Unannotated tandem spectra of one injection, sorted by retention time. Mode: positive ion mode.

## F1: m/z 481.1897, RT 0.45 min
   mass/charge      Abundance
-----------------------------
      140.0686              2
      197.0127              1
      205.0673              1
      232.1544              2
      243.0928              1
      261.0956              8
      262.1029              1
      265.0169              1
      267.0547              1
      361.1442              2
      421.1708              4
      422.1662              2
      463.1778              4
      481.1898            100

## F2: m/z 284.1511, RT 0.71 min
   mass/charge      Abundance
-----------------------------
       79.0549              6
      105.0703            100
      109.0782              5
      117.0702              4
      134.0977             31
      135.0994              6
      176.1082              7
      195.1136              5
      206.1163              5
      248.1273              8
      249.1329              5
      266.1394             51
      267.1373              8

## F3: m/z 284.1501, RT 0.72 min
   mass/charge      Abundance
-----------------------------
       79.0552              5
      105.0706            100
      106.0741              9
      134.0975             27
      135.1000              6
      206.1181              4
      248.1289              9
      266.1399             40
      267.1402              4

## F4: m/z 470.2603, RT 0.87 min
   mass/charge      Abundance
-----------------------------
      143.0706              5
      176.0904              6
      202.8961              5
      214.1408              8
      232.1546            100
      233.0846              6
      233.1562              9
      261.1099             24
      337.1047             35
      338.1100             10
      452.2462              8

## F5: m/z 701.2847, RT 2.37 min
   mass/charge      Abundance
-----------------------------
      602.0205              5
      622.0362              6
      643.9988             12
      701.2834            100

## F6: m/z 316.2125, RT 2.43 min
   mass/charge      Abundance
-----------------------------
       81.0719              6
       84.0820              6
      102.0920             26
      105.0338             33
      106.0377              5
      115.0385              6
      123.1177             15
      149.0600            100
      150.0641             11
      170.0586              5
      316.2124              9

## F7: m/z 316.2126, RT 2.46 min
   mass/charge      Abundance
-----------------------------
      102.0908             45
      103.0963              5
      105.0333             35
      106.0388              5
      115.0400              6
      123.1167             24
      128.1090             11
      149.0602            100
      150.0639             14
      316.2119              6

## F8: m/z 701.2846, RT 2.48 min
   mass/charge      Abundance
-----------------------------
      143.0710              5
      501.1567              6
      644.0121             10
      683.2764              4
      701.2824            100

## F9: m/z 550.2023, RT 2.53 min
   mass/charge      Abundance
-----------------------------
      127.0424              7
      149.0610              6
      231.0615              6
      233.0778              9
      240.0774              6
      269.0960             11
      301.0890              8
      330.1123              5
      337.1037            100
      338.1089             29
      350.1242             14
      365.1361              7
      421.1659              9
      550.1960             16

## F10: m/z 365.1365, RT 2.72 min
   mass/charge      Abundance
-----------------------------
      140.0679              6
      172.0507              5
      243.0502              5
      305.1571             46
      306.1626             10
      347.1669              6
      363.1635            100
      365.1343             34

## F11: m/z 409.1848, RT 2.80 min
   mass/charge      Abundance
-----------------------------
       86.0986              2
      141.0556              2
      323.1961              3
      391.1928             11
      407.1897              6
      409.1847            100

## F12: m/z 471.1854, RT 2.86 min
   mass/charge      Abundance
-----------------------------
      185.0418              4
      202.0494              4
      219.0648              3
      233.0717              3
      234.0858             19
      235.0876              5
      259.0777              7
      261.1099              5
      277.1071              4
      283.1540              3
      440.1522              3
      441.1756              3
      469.1659              5
      471.1849            100

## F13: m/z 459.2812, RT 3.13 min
   mass/charge      Abundance
-----------------------------
       87.0450              8
       89.0606            100
      133.0862             79
      177.1137             13
      233.0789              6
      246.1338             16
      267.1567              7
      281.0835              5

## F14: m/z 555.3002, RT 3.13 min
   mass/charge      Abundance
-----------------------------
      151.0481              2
      192.0701              1
      208.0600              1
      267.1599              9
      295.1469              2
      303.0950              2
      309.1358              2
      311.0748              1
      337.1076             13
      338.1124              3
      355.1248              2
      415.1549              2
      553.2844              2
      555.3011            100

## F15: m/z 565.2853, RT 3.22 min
   mass/charge      Abundance
-----------------------------
      132.1037              2
      164.0683              3
      182.0815              5
      206.1175              2
      261.1123              2
      267.1609              3
      281.1378              4
      307.1544              5
      325.2010              5
      337.1054             23
      338.1095              5
      339.1733              3
      563.1735             11
      565.2834            100

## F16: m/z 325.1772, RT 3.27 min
   mass/charge      Abundance
-----------------------------
       83.0866             45
      126.0926             98
      136.0766            100
      137.0607             31
      160.9921             23
      164.0717             44
      165.0548             31
      179.0019             24
      182.0818             60
      183.0680              7
      197.0121             14
      215.0246              9
      305.1359             12
      323.1471             43

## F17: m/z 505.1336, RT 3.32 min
   mass/charge      Abundance
-----------------------------
      123.0430              4
      151.0407              4
      162.0338              4
      176.0436              3
      181.0559              3
      249.1132              4
      251.1263              3
      265.1412             11
      277.1048              7
      283.1530              5
      293.1487              4
      337.1031              3
      365.0898              3
      505.1338            100

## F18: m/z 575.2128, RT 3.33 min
   mass/charge      Abundance
-----------------------------
      181.0493              5
      249.1109              2
      261.1087              7
      277.1029              3
      337.1049             14
      338.1097              4
      365.1421              9
      366.1440              2
      443.1697              4
      560.1890              5
      571.3146              5
      572.3246             50
      573.3320              7
      575.2116            100

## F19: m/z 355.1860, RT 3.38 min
   mass/charge      Abundance
-----------------------------
      105.0721             27
      121.0657             33
      131.0543             26
      146.0605             23
      150.0958             36
      194.1155             25
      318.1829             23
      353.1927            100

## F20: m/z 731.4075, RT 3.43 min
   mass/charge      Abundance
-----------------------------
      731.4074            100

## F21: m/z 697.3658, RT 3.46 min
   mass/charge      Abundance
-----------------------------
      140.0710              1
      267.1576              3
      298.1982              1
      319.1036              1
      337.1051              1
      353.1591              1
      355.1518              1
      452.2262              1
      453.2574              1
      697.3673            100

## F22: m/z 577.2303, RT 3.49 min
   mass/charge      Abundance
-----------------------------
      247.1011              1
      261.1119              3
      262.1181              1
      265.1423              2
      267.1631              6
      309.1676              1
      337.1074             13
      338.1087              2
      347.1596              2
      365.1340              4
      366.1418              1
      445.1891              2
      575.2654              1
      577.2296            100

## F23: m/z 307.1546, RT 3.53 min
   mass/charge      Abundance
-----------------------------
       95.0886              2
      105.0351              3
      107.0877              3
      123.0927              2
      164.0730              2
      209.0494              2
      211.0715              2
      289.1435              7
      305.1439              3
      307.1541            100

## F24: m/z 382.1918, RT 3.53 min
   mass/charge      Abundance
-----------------------------
      105.0359             22
      121.0651             41
      140.0698             21
      145.0650             29
      149.0595             24
      309.2206             30
      323.1506             24
      363.1803             35
      365.1956             21
      379.1753             20
      379.2170             22
      380.2163             25
      380.2528             25
      382.1917            100

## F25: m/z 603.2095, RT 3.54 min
   mass/charge      Abundance
-----------------------------
      181.0511             16
      181.1283              3
      182.0546              2
      199.0599              3
      291.1236              6
      307.1546              5
      337.1074              3
      343.1075              3
      365.1404              7
      426.1294              2
      440.1485              8
      441.1538              9
      442.1602              4
      603.2083            100

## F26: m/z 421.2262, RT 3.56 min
   mass/charge      Abundance
-----------------------------
      215.0690              5
      233.0781            100
      234.0807             11
      235.1319             12
      251.0873              8
      277.1581              5
      295.1671              6
      337.1627              5
      355.1714              5
      383.1664             31
      384.1710              8
      401.1757              4
      418.7184              6
      421.2256             44

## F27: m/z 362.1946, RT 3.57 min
   mass/charge      Abundance
-----------------------------
      105.0347             51
      123.0884             24
      133.1031             27
      185.0745             23
      206.1180             25
      221.0790             22
      227.0595             39
      245.0697             39
      263.0764             27
      275.1392             35
      337.6772             22
      346.2501            100
      360.1812             30
      362.1908             91

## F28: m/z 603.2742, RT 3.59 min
   mass/charge      Abundance
-----------------------------
      181.0515              5
      211.1712              5
      227.0619             52
      228.0635              5
      233.0781             11
      245.0720             55
      246.0757              7
      255.0905              5
      263.0844             54
      395.2067             26
      396.2138              7
      415.1678            100
      416.1708             21
      417.1778              5

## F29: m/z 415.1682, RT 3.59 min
   mass/charge      Abundance
-----------------------------
      171.0378              9
      189.0455             12
      205.0907              7
      209.0513             43
      217.0900              7
      227.0605            100
      228.0667             15
      233.0735             10
      245.0725            100
      246.0750              9
      247.0685              9
      263.0840             55
      384.2052             10
      413.2474              7

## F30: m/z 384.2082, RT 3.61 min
   mass/charge      Abundance
-----------------------------
       89.0607              2
      133.0824              2
      149.0629              2
      179.0741              2
      233.0744              3
      258.1400              3
      365.1413              2
      365.1945              3
      381.1959              2
      381.7000              4
      382.1989              2
      382.2393              4
      384.2074            100

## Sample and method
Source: Homo sapiens
Instrument: maXis
Material: rectal swab
Method: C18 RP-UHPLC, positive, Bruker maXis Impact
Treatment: after probiotic supplement
Clinical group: pregnant
Project: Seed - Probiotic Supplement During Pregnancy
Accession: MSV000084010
